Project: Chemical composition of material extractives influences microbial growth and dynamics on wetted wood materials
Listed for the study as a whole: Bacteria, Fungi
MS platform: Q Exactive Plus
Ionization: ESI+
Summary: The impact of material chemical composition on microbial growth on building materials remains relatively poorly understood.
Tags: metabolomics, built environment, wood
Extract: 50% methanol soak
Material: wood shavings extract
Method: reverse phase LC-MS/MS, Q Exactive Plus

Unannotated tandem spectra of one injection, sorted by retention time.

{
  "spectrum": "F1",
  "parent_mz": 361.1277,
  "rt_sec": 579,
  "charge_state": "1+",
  "m_z": [107.049,131.049,161.060,167.070,181.086,189.055,191.070,195.080,223.076,251.070,255.101,265.086,283.096,284.103],
  "ab": [50,24,22,94,25,19,39,32,41,43,40,23,100,23]
}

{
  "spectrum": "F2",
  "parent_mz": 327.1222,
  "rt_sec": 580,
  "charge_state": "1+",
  "m_z": [63.905,75.026,92.925,92.931,98.984,131.113,151.039,203.070,299.126],
  "ab": [6,9,7,7,100,6,16,8,14]
}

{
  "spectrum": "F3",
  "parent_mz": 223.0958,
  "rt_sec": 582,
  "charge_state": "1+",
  "m_z": [139.039,149.023,152.047,153.054,163.075,167.034,167.070,177.054,181.086,191.070,192.073,195.102,205.085,223.096],
  "ab": [10,49,9,9,5,10,11,4,5,100,8,5,5,62]
}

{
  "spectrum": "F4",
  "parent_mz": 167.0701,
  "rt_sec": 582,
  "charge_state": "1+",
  "m_z": [73.065,79.054,84.960,107.049,111.020,121.101,124.956,139.075,149.023,149.060,152.047,153.049,167.070],
  "ab": [10,4,44,4,7,4,5,8,5,5,100,7,43]
}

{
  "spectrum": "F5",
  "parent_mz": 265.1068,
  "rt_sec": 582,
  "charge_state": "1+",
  "m_z": [111.044,149.060,159.080,161.059,165.054,165.091,166.099,173.059,176.083,177.090,180.078,190.063,191.107,208.073],
  "ab": [6,11,13,6,25,100,30,11,22,41,42,10,8,7]
}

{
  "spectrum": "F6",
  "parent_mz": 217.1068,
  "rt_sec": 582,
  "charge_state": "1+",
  "m_z": [55.054,69.070,83.049,101.059,111.044,155.070,157.101,160.052,164.059,171.116,173.081,199.096,199.148,217.106],
  "ab": [7,8,25,12,49,100,21,8,8,8,87,7,7,74]
}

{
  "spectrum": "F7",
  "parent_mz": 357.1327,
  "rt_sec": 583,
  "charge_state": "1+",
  "m_z": [75.026,118.078,137.059,151.039,161.096,162.100,175.111,176.119,177.091,247.076,249.184,250.189,297.113,325.107],
  "ab": [21,14,7,23,100,17,4,40,35,4,76,21,4,11]
}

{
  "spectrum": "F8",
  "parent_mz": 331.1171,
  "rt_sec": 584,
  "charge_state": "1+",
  "m_z": [91.054,137.060,149.060,151.075,154.062,161.059,193.065,221.059,225.091,227.106,241.086,253.085,254.091,285.112],
  "ab": [10,48,15,25,9,41,10,24,50,10,10,100,12,21]
}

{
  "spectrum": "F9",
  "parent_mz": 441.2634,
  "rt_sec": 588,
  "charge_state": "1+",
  "m_z": [95.085,161.059,227.070,243.066,245.081,257.080,259.096,269.080,271.096,283.096,285.110,297.112,299.126,423.256],
  "ab": [29,22,38,29,23,82,31,22,38,33,52,30,32,100]
}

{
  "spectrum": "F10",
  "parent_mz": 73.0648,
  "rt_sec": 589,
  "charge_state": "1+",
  "m_z": [61.514,62.806,73.065],
  "ab": [12,14,100]
}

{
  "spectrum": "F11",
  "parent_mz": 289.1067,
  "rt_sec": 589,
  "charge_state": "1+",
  "m_z": [133.028,137.060,138.063,151.039,163.039,165.055,197.081],
  "ab": [49,100,6,29,3,17,9]
}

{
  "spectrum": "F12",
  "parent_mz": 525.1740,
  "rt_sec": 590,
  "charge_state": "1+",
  "m_z": [137.060,149.060,151.039,151.075,161.060,163.983,181.050,193.050,213.775,253.087,265.088,285.112,297.112,505.817],
  "ab": [100,11,15,11,7,8,7,9,7,7,11,8,9,8]
}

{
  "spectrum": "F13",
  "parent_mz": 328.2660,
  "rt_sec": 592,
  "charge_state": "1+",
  "m_z": [54.959,56.046,74.912,75.026,98.984,137.060,149.059,163.074,279.740,286.219],
  "ab": [4,4,4,73,100,19,5,5,5,7]
}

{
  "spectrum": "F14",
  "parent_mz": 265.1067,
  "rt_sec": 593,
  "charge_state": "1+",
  "m_z": [64.919,65.927,77.958,117.070,145.065,173.059,174.063,177.091,190.062,203.070,205.085,205.123,217.085],
  "ab": [5,6,6,10,74,100,8,51,34,15,46,12,73]
}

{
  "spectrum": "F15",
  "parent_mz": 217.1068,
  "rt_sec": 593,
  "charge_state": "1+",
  "m_z": [55.054,69.070,83.049,95.085,101.059,111.044,155.070,156.074,157.101,171.117,173.081,199.097,199.150,217.106],
  "ab": [7,4,22,6,10,51,100,4,11,4,72,8,5,63]
}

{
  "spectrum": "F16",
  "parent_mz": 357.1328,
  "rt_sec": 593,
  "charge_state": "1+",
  "m_z": [75.026,137.060,161.096,165.055,176.120,177.090,249.185,250.188,261.091,277.086,279.101,289.087,307.095,321.111],
  "ab": [60,58,100,27,31,41,68,21,29,21,21,36,49,18]
}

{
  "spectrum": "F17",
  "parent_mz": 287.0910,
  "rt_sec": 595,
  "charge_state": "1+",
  "m_z": [69.070,75.026,97.034,109.908,117.094,146.107,151.039,152.041,153.168,163.039,244.827,269.079,287.089],
  "ab": [7,7,4,4,4,4,100,4,4,6,5,5,11]
}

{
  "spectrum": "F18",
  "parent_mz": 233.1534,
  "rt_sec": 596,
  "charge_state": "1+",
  "m_z": [69.070,81.069,83.049,109.101,111.044,155.070,173.080,175.113,191.143,199.096,215.070,216.844,217.107,233.152],
  "ab": [5,6,5,9,11,42,57,7,5,6,9,5,100,8]
}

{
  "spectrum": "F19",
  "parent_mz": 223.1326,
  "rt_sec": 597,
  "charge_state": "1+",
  "m_z": [87.044,97.969,99.044,113.964,123.044,137.964,140.962,141.959,149.023,149.059,150.026,163.075,177.054,223.133],
  "ab": [28,5,5,14,17,10,4,16,100,12,7,8,9,7]
}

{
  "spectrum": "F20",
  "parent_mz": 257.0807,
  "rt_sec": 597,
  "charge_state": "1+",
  "m_z": [70.058,93.070,105.033,137.023,147.044,211.076,239.070,257.080],
  "ab": [6,6,7,87,59,11,9,100]
}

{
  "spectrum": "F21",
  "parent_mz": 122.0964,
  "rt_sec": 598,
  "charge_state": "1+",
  "m_z": [56.965,61.007,70.013,79.018,81.070,86.025,122.096],
  "ab": [39,88,100,36,5,4,61]
}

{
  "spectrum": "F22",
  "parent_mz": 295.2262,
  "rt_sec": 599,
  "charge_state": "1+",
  "m_z": [67.054,93.070,109.101,115.038,123.044,129.018,133.049,149.023,149.060,157.049,158.053,234.010,254.941],
  "ab": [4,4,3,20,4,25,4,3,6,100,13,3,3]
}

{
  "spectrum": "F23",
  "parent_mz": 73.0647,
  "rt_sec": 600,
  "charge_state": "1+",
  "m_z": [56.050,59.803,62.992,66.474,73.065],
  "ab": [11,8,9,11,100]
}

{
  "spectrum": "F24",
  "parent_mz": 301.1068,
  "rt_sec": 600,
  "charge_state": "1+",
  "m_z": [95.049,99.044,149.060,177.055,209.060,227.069,240.091,241.086,249.095,251.070,254.058,269.080,270.086,273.112],
  "ab": [4,3,15,4,4,3,5,11,3,3,4,100,14,27]
}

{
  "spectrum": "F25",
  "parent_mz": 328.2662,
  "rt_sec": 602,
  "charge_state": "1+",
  "m_z": [75.026,88.076,93.037,98.984,117.073,209.850,286.219,304.230],
  "ab": [100,5,14,44,14,4,8,6]
}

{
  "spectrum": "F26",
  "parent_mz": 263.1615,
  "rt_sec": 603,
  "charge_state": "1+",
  "m_z": [56.082,106.858,109.101,123.044,149.060,163.075,175.075,177.054,178.061,192.078,199.913,206.057,245.080,263.161],
  "ab": [1,2,2,4,3,3,27,3,8,9,2,3,2,100]
}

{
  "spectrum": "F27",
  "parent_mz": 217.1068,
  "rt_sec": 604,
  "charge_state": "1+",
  "m_z": [55.054,69.070,81.070,83.049,85.065,95.085,101.060,111.044,135.117,155.070,156.073,173.081,199.097,217.106],
  "ab": [5,4,4,19,4,8,13,55,5,100,4,75,4,65]
}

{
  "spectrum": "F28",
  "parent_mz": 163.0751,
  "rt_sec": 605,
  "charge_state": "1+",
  "m_z": [55.054,57.070,89.059,105.033,106.037,107.085,131.049,145.065,163.075],
  "ab": [7,11,13,100,3,3,8,9,43]
}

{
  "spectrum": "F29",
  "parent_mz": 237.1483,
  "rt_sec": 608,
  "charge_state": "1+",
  "m_z": [67.054,95.085,109.101,119.086,123.044,133.101,145.101,149.060,159.117,161.132,163.075,175.148,201.164,237.148],
  "ab": [25,29,23,25,100,23,22,64,41,45,88,35,33,67]
}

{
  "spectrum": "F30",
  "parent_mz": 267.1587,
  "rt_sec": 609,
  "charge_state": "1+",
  "m_z": [59.049,95.085,98.984,123.044,124.047,137.060,149.060,163.075,221.153,231.138,249.148],
  "ab": [6,4,6,100,5,4,28,28,8,4,28]
}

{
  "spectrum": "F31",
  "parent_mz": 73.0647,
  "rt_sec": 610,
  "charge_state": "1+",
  "m_z": [55.158,73.065],
  "ab": [16,100]
}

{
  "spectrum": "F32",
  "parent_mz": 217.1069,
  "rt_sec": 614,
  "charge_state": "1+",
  "m_z": [55.054,69.070,81.069,83.049,95.085,101.060,111.044,121.101,129.055,135.926,155.070,173.081,199.169,217.106],
  "ab": [5,10,4,20,4,9,48,4,4,5,100,68,4,85]
}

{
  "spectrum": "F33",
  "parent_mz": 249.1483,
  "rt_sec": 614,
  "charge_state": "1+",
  "m_z": [57.034,81.070,93.069,95.085,118.078,123.044,137.060,149.060,160.125,161.096,163.075,175.075,189.091,249.147],
  "ab": [8,6,4,18,20,75,7,79,7,100,42,7,4,6]
}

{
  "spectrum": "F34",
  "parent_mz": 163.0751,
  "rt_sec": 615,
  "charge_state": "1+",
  "m_z": [55.054,57.070,81.070,82.014,83.085,89.060,101.055,105.033,107.085,121.101,131.049,135.079,145.064,163.075],
  "ab": [10,20,6,9,6,45,10,100,6,8,11,5,5,54]
}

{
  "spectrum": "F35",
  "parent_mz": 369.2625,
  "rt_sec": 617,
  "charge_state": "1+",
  "m_z": [80.976,95.085,105.095,110.982,123.044,137.060,149.060,154.162,163.075,201.239,205.180,232.268,271.067,327.078],
  "ab": [5,6,5,6,100,7,21,7,41,8,8,8,8,8]
}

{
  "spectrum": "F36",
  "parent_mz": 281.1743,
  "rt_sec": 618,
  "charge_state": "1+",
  "m_z": [123.044,124.047,149.023,149.060,150.027,163.075,235.170,263.164],
  "ab": [100,4,20,14,23,24,8,20]
}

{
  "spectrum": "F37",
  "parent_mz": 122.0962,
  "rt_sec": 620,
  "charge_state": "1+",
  "m_z": [56.965,61.007,70.013,79.018,79.054,95.049,103.955,122.096],
  "ab": [32,86,82,34,3,11,3,100]
}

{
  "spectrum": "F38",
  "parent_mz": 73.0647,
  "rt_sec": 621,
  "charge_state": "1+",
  "m_z": [50.532,51.442,51.556,52.235,52.852,54.734,55.054,58.311,60.127,63.128,66.880,73.065],
  "ab": [11,12,11,11,14,14,12,15,14,15,17,100]
}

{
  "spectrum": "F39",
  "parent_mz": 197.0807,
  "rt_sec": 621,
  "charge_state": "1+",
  "m_z": [72.937,113.963,115.964,125.059,151.039,152.047,157.083,179.070,182.057,183.061,197.081],
  "ab": [8,45,22,5,18,9,10,6,100,5,32]
}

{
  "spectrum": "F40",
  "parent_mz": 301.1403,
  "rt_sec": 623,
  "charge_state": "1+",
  "m_z": [75.026,81.070,113.060,113.066,120.093,122.971,137.060,148.102,153.055,177.055,240.080],
  "ab": [15,13,24,11,12,13,14,11,100,27,49]
}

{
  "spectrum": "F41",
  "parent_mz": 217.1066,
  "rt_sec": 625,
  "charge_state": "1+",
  "m_z": [69.070,83.049,101.059,111.044,129.055,135.927,155.070,168.959,173.081,199.170,217.106],
  "ab": [4,29,7,43,4,5,100,3,71,5,71]
}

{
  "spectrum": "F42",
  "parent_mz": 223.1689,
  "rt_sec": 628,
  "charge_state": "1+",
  "m_z": [72.937,97.969,113.964,137.964,140.961,141.958,149.023,150.027,167.070,177.054,182.962,223.169],
  "ab": [3,10,19,7,4,25,100,6,7,8,3,7]
}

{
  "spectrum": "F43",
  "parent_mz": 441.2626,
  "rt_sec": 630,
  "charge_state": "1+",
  "m_z": [95.086,165.055,227.070,239.070,245.081,257.080,259.096,271.096,283.096,285.112,297.111,299.128,407.221,423.254],
  "ab": [23,58,33,20,38,100,29,38,19,53,19,31,18,85]
}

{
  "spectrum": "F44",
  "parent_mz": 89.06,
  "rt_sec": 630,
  "m_z": [70.065,72.044,72.080,89.060],
  "ab": [57,100,48,12]
}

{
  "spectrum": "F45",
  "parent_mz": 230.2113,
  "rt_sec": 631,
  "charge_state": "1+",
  "m_z": [78.054,169.052,175.039,195.137],
  "ab": [8,9,100,10]
}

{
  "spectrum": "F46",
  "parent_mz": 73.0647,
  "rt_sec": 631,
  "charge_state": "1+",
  "m_z": [59.124,60.910,62.477,64.824,71.050,73.065],
  "ab": [16,16,18,15,15,100]
}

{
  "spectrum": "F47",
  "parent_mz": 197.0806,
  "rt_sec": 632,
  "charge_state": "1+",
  "m_z": [72.937,113.964,115.964,125.060,151.039,152.047,157.083,179.070,182.057,183.060,197.081],
  "ab": [6,38,13,5,14,8,4,7,100,6,29]
}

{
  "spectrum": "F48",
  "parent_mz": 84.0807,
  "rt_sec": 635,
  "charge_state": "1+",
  "m_z": [56.050,84.081],
  "ab": [52,100]
}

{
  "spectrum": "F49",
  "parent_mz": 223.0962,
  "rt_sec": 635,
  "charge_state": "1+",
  "m_z": [72.937,96.972,97.969,113.964,137.964,138.972,140.962,141.958,149.023,150.026,159.946,167.070,177.055,182.962],
  "ab": [9,7,22,51,19,4,12,61,100,5,7,4,9,8]
}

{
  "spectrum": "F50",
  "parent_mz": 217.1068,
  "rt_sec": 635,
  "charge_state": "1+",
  "m_z": [55.054,69.070,83.049,89.059,101.060,111.044,111.116,135.927,155.070,173.081,199.097,217.106],
  "ab": [3,14,23,4,10,53,7,11,100,84,5,75]
}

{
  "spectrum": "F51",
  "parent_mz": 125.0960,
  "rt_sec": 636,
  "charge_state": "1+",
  "m_z": [81.070,84.044,111.020,125.097],
  "ab": [39,23,100,44]
}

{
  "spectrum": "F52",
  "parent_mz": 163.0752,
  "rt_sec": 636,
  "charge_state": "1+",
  "m_z": [55.054,57.070,77.039,79.031,83.085,88.926,89.060,105.033,105.070,131.049,145.065,163.075],
  "ab": [7,24,5,5,5,6,45,100,7,12,10,54]
}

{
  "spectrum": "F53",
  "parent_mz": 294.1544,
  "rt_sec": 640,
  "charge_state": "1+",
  "m_z": [115.039,129.018,157.049,171.138,183.065,238.119],
  "ab": [26,21,100,13,5,43]
}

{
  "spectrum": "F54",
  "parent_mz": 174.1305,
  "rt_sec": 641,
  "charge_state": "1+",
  "m_z": [57.070,118.068,132.081,174.130],
  "ab": [3,13,4,100]
}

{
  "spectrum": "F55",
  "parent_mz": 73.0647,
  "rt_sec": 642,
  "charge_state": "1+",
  "m_z": [53.184,53.234,64.491,73.065],
  "ab": [19,17,19,100]
}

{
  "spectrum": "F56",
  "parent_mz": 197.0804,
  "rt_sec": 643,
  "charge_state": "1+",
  "m_z": [72.937,73.028,113.964,115.964,125.060,151.039,152.047,157.083,179.070,182.057,183.060,197.081],
  "ab": [7,3,36,17,7,19,7,4,8,100,6,29]
}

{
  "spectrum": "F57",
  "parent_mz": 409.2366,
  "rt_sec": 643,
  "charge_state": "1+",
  "m_z": [75.026,130.159,162.180,163.075,184.217,212.016,222.011,225.053,236.052,243.066,254.063,257.080,368.259,409.237],
  "ab": [4,5,4,5,4,9,5,5,100,39,51,7,25,23]
}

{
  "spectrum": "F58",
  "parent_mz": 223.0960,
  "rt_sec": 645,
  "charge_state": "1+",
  "m_z": [72.937,96.972,97.969,113.964,137.964,138.972,140.961,141.959,149.023,150.027,156.983,159.946,177.055,182.962],
  "ab": [8,7,21,47,22,6,12,57,100,5,4,7,7,9]
}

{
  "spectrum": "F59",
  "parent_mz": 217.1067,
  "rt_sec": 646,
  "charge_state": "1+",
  "m_z": [69.070,83.049,85.064,101.060,111.044,135.926,155.070,173.081,199.097,217.106],
  "ab": [4,19,4,11,45,11,100,86,6,82]
}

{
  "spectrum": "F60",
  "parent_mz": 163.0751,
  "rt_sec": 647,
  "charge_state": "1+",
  "m_z": [55.054,57.070,83.085,89.060,93.069,105.033,107.086,121.101,123.045,131.050,136.971,145.065,163.075],
  "ab": [11,34,6,41,7,100,7,8,5,6,5,11,51]
}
